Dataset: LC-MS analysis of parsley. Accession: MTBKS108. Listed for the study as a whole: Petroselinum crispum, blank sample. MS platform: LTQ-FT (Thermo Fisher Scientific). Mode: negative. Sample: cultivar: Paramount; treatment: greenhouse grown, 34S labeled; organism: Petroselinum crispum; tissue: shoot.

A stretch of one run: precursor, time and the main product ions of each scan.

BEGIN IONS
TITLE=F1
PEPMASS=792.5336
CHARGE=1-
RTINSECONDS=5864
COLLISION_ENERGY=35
742.390 100
END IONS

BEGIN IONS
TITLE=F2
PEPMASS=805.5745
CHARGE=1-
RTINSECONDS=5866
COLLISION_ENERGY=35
745.588 100
744.631 32
759.374 7
743.428 4
END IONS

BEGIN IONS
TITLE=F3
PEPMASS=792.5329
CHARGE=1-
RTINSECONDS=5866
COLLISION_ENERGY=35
742.531 100
694.301 3
773.655 2
END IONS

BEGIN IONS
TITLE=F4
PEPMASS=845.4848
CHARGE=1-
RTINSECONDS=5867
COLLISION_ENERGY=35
700.595 100
699.532 37
554.595 13
553.574 11
535.359 4
536.579 4
682.682 3
781.942 3
742.538 3
END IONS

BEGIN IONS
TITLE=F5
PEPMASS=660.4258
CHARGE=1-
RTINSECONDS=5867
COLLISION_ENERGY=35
201.172 100
279.247 92
476.193 19
642.405 7
616.744 5
645.401 4
458.255 3
441.335 3
641.107 2
602.367 2
593.143 2
556.150 2
END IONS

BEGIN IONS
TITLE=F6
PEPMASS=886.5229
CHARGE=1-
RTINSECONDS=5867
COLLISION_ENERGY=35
802.374 100
742.658 85
739.460 72
713.097 48
604.293 37
737.688 29
575.990 26
667.603 22
398.203 21
429.206 21
613.240 20
469.158 20
426.107 18
539.574 17
788.323 17
850.377 17
753.759 16
450.536 15
END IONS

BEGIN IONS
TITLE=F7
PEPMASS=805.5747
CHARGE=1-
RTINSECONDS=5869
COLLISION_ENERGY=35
745.408 100
744.478 23
759.266 5
743.182 3
END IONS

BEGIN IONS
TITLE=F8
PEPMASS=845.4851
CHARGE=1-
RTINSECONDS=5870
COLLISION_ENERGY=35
700.474 100
699.513 29
554.587 13
553.584 7
682.493 6
681.428 4
535.575 4
782.079 3
536.441 3
END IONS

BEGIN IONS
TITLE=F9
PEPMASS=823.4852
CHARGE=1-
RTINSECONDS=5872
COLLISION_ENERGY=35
787.551 100
786.613 65
779.132 62
805.663 54
762.955 47
449.676 45
804.633 44
743.732 44
720.034 39
477.226 38
763.570 36
542.613 35
731.703 28
566.555 26
748.893 26
534.567 24
377.249 24
495.559 24
END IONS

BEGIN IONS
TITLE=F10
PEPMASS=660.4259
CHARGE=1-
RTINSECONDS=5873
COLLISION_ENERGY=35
279.255 100
201.157 87
476.368 28
616.737 5
398.120 4
506.321 4
641.168 4
642.852 3
380.168 2
END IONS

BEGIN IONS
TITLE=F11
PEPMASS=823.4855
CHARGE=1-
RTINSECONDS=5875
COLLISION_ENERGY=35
779.043 100
805.895 56
763.334 44
787.716 43
663.867 35
649.238 34
573.535 32
595.867 29
409.455 26
455.481 24
777.341 22
579.463 20
339.356 17
698.774 16
538.457 16
493.370 15
806.688 15
679.185 15
END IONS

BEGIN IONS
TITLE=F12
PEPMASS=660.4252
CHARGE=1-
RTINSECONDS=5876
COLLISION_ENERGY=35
279.207 100
201.186 65
476.427 39
575.011 4
398.168 3
641.127 3
645.489 3
615.374 3
585.557 3
527.380 2
642.527 2
END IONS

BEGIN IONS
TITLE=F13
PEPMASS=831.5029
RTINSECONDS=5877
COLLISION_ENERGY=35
553.457 100
391.253 64
255.274 51
575.369 21
241.111 21
571.369 21
297.010 18
770.674 16
769.826 10
315.090 8
413.461 8
771.318 7
331.026 6
813.751 5
812.001 5
521.699 5
743.074 4
787.492 4
END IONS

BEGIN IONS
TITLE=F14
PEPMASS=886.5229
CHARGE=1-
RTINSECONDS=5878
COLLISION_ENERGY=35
740.359 100
742.524 79
783.299 52
790.613 43
842.150 29
738.480 23
743.750 18
615.115 16
868.284 16
866.862 15
568.342 14
534.565 10
828.230 10
826.060 9
414.442 9
343.386 8
732.520 8
840.567 8
END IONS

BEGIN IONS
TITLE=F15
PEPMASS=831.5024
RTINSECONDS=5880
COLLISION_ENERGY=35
553.431 100
255.242 74
391.246 60
277.320 47
571.401 35
771.683 23
241.139 20
575.375 17
813.519 16
297.184 11
769.612 10
551.384 10
315.292 9
413.292 8
714.619 7
561.487 7
431.152 6
796.620 6
END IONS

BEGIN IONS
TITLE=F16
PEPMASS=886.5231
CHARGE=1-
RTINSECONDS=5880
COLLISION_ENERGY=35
742.437 100
556.467 93
802.460 65
826.693 61
839.941 52
752.333 38
821.939 35
384.351 33
867.860 33
574.986 28
741.252 20
624.396 16
661.885 16
817.673 16
589.226 15
642.448 15
523.618 15
END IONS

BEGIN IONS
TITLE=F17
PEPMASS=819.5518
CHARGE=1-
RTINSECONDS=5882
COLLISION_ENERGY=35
539.470 100
801.495 64
563.310 61
742.243 52
775.883 33
535.583 32
648.057 32
760.361 27
577.460 19
802.178 18
769.543 16
798.688 14
564.106 12
540.380 12
759.750 10
779.084 10
557.239 9
733.184 9
END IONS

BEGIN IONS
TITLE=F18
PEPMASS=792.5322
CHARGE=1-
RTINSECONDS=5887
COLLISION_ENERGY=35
742.493 100
774.593 3
END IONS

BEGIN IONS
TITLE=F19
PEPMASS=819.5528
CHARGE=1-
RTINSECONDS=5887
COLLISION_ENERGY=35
742.401 100
539.294 73
801.461 37
671.576 31
773.400 20
784.579 19
563.402 18
537.288 17
743.689 11
721.245 11
367.037 10
757.864 10
551.711 9
775.546 8
472.074 8
564.400 8
519.256 7
769.996 7
END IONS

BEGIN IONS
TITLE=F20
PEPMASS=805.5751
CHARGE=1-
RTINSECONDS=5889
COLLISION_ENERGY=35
745.432 100
744.592 23
759.314 8
743.518 6
787.892 3
787.113 2
END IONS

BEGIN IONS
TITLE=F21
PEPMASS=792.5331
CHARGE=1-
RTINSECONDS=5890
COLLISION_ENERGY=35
742.506 100
774.689 3
END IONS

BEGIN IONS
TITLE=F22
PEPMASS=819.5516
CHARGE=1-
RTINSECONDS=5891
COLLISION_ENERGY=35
539.344 100
742.366 77
801.571 55
563.432 28
537.294 25
775.758 22
769.488 15
540.217 12
798.988 9
639.432 8
783.469 8
784.172 7
800.696 7
586.906 6
759.421 6
731.843 6
567.419 6
773.651 6
END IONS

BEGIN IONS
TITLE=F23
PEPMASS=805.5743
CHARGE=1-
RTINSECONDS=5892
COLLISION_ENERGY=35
745.498 100
744.688 24
743.500 7
759.418 6
761.571 2
END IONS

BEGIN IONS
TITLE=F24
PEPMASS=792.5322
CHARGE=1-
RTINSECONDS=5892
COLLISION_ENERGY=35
742.375 100
END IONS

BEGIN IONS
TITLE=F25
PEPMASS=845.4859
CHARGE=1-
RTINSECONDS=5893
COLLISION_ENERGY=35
699.445 100
781.011 19
553.428 18
681.461 5
535.306 3
END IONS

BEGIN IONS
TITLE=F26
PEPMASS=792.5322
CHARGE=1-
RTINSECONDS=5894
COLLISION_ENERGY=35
743.381 100
537.505 8
742.736 7
775.669 6
747.455 5
757.613 2
END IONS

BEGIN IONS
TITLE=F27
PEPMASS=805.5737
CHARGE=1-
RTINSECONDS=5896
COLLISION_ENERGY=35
745.533 100
759.510 72
744.786 39
743.697 13
758.834 9
776.986 5
713.578 3
255.265 2
END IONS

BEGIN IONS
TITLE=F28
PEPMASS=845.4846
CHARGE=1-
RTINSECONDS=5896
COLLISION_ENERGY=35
699.508 100
553.506 19
781.004 15
681.502 6
535.522 3
END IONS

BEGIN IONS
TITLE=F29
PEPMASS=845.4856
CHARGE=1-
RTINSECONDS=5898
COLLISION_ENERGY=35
699.521 100
553.489 19
681.527 9
780.994 8
535.431 3
END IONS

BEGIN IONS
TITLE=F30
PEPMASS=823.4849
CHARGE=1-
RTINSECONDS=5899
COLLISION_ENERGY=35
787.642 100
786.997 51
804.915 51
779.174 44
765.112 35
709.420 31
750.892 31
582.971 28
377.357 26
279.293 21
712.941 19
540.548 18
748.924 17
439.368 16
453.370 14
666.542 14
697.963 13
691.713 13
END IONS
